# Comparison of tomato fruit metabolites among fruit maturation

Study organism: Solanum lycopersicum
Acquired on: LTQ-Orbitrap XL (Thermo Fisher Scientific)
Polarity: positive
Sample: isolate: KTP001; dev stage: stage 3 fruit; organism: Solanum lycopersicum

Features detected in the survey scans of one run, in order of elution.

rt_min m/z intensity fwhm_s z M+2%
1.49 119.049 2.5e5 9 1 -
1.49 327.028 1.6e5 11 - -
1.49 369.129 1.5e5 7 - -
1.49 524.197 1.4e5 7 1 -
1.49 363.155 1.3e5 6 - -
1.49 170.045 9.9e4 15 - -
1.49 190.059 9.3e4 26 - -
1.49 578.257 9.3e4 8 - -
1.49 578.458 6.6e4 18 - -
1.49 478.192 5.2e4 5 - -
1.49 190.099 4.1e4 11 - -
1.49 428.027 3.7e4 6 - -
1.49 170.009 3.5e4 13 - -
1.51 133.099 2.1e5 13 - -
1.51 327.024 1.3e5 11 - -
1.51 165.059 1.1e5 7 - -
1.51 366.133 9.3e4 8 - -
1.51 578.245 8.7e4 7 - -
1.51 307.186 7.3e4 8 - -
1.51 199.154 6.1e4 13 - -
1.51 294.155 5.6e4 15 - -
1.51 578.154 5.6e4 13 - -
1.51 362.144 5.1e4 6 - -
1.51 198.375 4.5e4 20 - -
1.51 357.165 4.4e4 5 - -
1.51 199.149 4.1e4 7 - -
1.51 793.500 3.8e4 16 - -
1.51 1489.012 3.4e4 7 - -
1.53 206.102 2.6e5 8 - -
1.53 294.118 2.3e5 6 1 -
1.53 313.176 3.6e4 10 - -
1.55 132.116 9.0e4 11 - -
1.55 578.289 6.9e4 18 - -
1.57 276.108 1.1e5 9 - -
1.57 578.401 4.8e4 15 - -
1.59 139.050 7.0e4 8 - -
1.59 268.099 6.1e4 9 - -
1.59 362.086 5.7e4 9 - -
1.59 194.085 5.5e4 9 - -
1.59 314.092 4.3e4 10 - -
1.61 166.072 1.0e5 8 - -
1.61 328.125 9.2e4 8 - -
1.61 237.087 4.3e4 15 - -
1.61 206.026 3.8e4 6 - -
1.63 339.155 1.1e5 8 1 -
1.63 241.155 9.7e4 21 - -
1.63 427.017 8.0e4 25 - -
1.63 117.055 3.5e4 51 - -
1.63 578.051 3.4e4 18 - -
1.65 269.101 1.3e5 9 - -
1.65 147.113 3.6e4 31 - -
1.67 172.060 3.5e4 9 - -
1.70 395.067 3.8e4 27 - -
1.72 287.980 7.2e4 33 - -
1.72 267.097 6.0e4 8 - -
1.72 253.128 5.8e4 11 - -
1.72 212.092 5.6e4 39 - -
1.72 200.044 5.1e4 27 - -
1.72 411.045 4.1e4 28 - -
1.74 322.107 9.2e4 12 - -
1.74 286.092 5.6e4 11 - -
1.74 189.123 3.9e4 21 - -
1.74 221.092 3.7e4 7 - -
1.76 229.155 1.0e5 12 - -
1.76 205.028 7.3e4 10 - -
1.76 578.104 5.4e4 8 - -
1.76 397.056 4.3e4 32 - -
1.79 322.055 9.1e4 11 - -
1.79 151.097 3.7e4 15 - -
1.81 512.197 6.2e4 10 - -
1.81 111.044 6.2e4 23 - -
1.83 383.145 4.1e4 11 - -
1.83 567.191 3.7e4 6 - -
1.86 360.150 7.4e4 50 - -
1.86 262.998 5.5e4 60 - -
1.86 151.061 3.9e4 9 - -
1.86 211.133 3.8e4 52 - -
1.88 182.129 6.7e4 12 - -
1.91 277.092 1.8e5 12 1 -
1.91 115.039 1.5e5 15 - -
1.91 315.048 4.5e4 9 - -
1.91 578.242 3.9e4 16 - -
1.93 614.229 2.1e5 14 1 -
1.93 298.150 1.4e5 13 - -
1.93 240.134 1.2e5 11 - -
1.93 174.076 5.5e4 18 - -
1.93 379.160 4.7e4 17 - -
1.93 199.180 4.4e4 8 - -
1.93 319.079 4.1e4 12 - -
1.96 265.023 6.6e4 42 - -
1.96 139.075 4.0e4 150 - -
1.96 196.091 3.6e4 17 - -
1.96 348.129 3.5e4 18 - -
1.98 473.105 1.5e5 14 - -
1.98 181.086 1.0e5 14 - -
1.98 163.075 6.1e4 11 - -
1.98 327.022 5.2e4 13 - -
1.98 289.092 3.8e4 18 - -
1.98 223.118 3.6e4 19 - -
1.98 197.081 3.5e4 22 - -
2.01 199.096 2.3e5 15 1 -
2.01 217.107 2.0e5 12 1 -
2.01 810.415 7.7e4 57 1 -
2.01 130.526 5.8e4 52 - -
2.01 578.476 4.5e4 9 - -
2.01 342.139 4.4e4 15 - -
2.01 125.060 3.6e4 23 - -
2.01 582.203 3.6e4 15 - -
2.03 280.995 5.6e4 50 - -
2.03 273.073 4.9e4 14 - -
2.03 578.299 3.8e4 16 - -
2.06 297.118 8.2e4 17 - -
2.06 327.028 5.4e4 11 - -
2.06 110.060 4.0e4 60 - -
2.06 172.153 3.7e4 51 - -
2.06 201.112 3.4e4 48 - -
2.09 160.076 2.6e5 9 - -
2.09 314.145 1.1e5 15 1 -
2.09 184.060 1.0e5 12 - -
2.09 380.149 5.0e4 24 - -
2.09 135.065 4.7e4 12 - -
2.11 204.123 3.8e4 37 - -
2.14 151.075 5.9e4 12 - -
2.14 327.042 5.7e4 9 - -
2.14 577.923 4.1e4 12 - -
2.16 327.036 5.7e4 12 - -
2.19 189.039 1.8e5 18 - -
2.19 143.034 1.2e5 14 - -
2.19 229.143 4.1e4 58 - -
2.22 245.006 1.0e5 18 - -
2.22 161.044 1.0e5 16 - -
2.22 327.020 7.1e4 16 - -
2.22 251.034 5.5e4 50 - -
2.22 607.265 3.7e4 22 - -
2.24 224.076 2.8e5 16 1 -
2.24 538.127 1.6e5 16 1 -
2.24 247.129 5.0e4 18 - -
2.24 578.154 4.5e4 13 - -
2.24 232.154 4.5e4 43 - -
2.24 110.009 3.8e4 46 - -
2.26 290.196 4.3e4 39 - -
2.29 286.140 5.0e4 23 - -
2.29 577.979 4.4e4 9 3 -
2.29 436.342 3.6e4 51 - -
2.29 154.050 3.6e4 19 - -
2.31 540.143 7.3e4 14 - -
2.31 327.007 6.4e4 9 - -
2.33 139.531 3.8e4 28 - -
2.35 304.175 3.7e4 11 - -
2.40 178.106 8.1e4 13 - -
2.40 286.092 3.9e4 11 - -
2.42 103.054 1.4e5 6 - -
2.42 577.926 4.6e4 7 3 -
2.44 190.107 1.0e5 18 - -
2.44 577.977 4.4e4 12 - -
2.44 577.963 3.8e4 24 - -
2.46 199.156 1.1e5 21 - -
2.46 578.183 5.9e4 5 - -
2.46 578.217 5.1e4 5 - -
2.46 120.069 4.5e4 15 - -
2.46 472.253 4.3e4 14 - -
2.48 508.203 9.9e4 18 1 -
2.48 577.945 6.7e4 14 - -
2.48 250.039 6.2e4 21 - -
2.48 198.374 4.6e4 28 - -
2.48 190.088 4.4e4 28 - -
2.50 346.150 5.3e4 20 - -
2.50 578.292 4.8e4 23 - -
2.50 385.085 4.5e4 13 - -
2.50 369.322 4.3e4 8 - -
2.50 450.162 3.7e4 13 - -
2.52 148.076 2.1e5 15 1 -
2.52 150.063 8.9e4 15 - -
2.52 266.011 6.8e4 17 - -
2.52 578.227 6.1e4 7 - -
2.52 578.146 6.1e4 9 - -
2.52 578.051 5.8e4 12 - -
2.52 578.065 4.9e4 14 - -
2.52 369.112 4.7e4 14 - -
2.52 578.174 4.5e4 20 - -
2.52 199.150 3.9e4 11 - -
2.54 199.158 1.5e5 9 - -
2.54 578.114 8.6e4 12 - -
2.54 550.164 6.4e4 13 - -
2.54 578.237 6.3e4 12 - -
2.54 199.154 6.0e4 26 - -
2.54 198.370 5.7e4 14 - -
2.54 578.097 5.2e4 22 - -
2.54 578.162 5.1e4 18 - -
2.54 685.281 4.8e4 12 - -
2.54 190.028 4.6e4 22 - -
2.54 138.091 4.3e4 25 - -
2.54 658.104 4.3e4 15 - -
2.54 520.203 4.0e4 10 - -
2.54 457.017 4.0e4 17 - -
2.54 793.481 3.9e4 18 - -
2.54 199.240 3.7e4 19 - -
2.56 121.078 1.3e5 14 - -
2.56 190.062 8.8e4 21 - -
2.56 209.092 8.8e4 18 - -
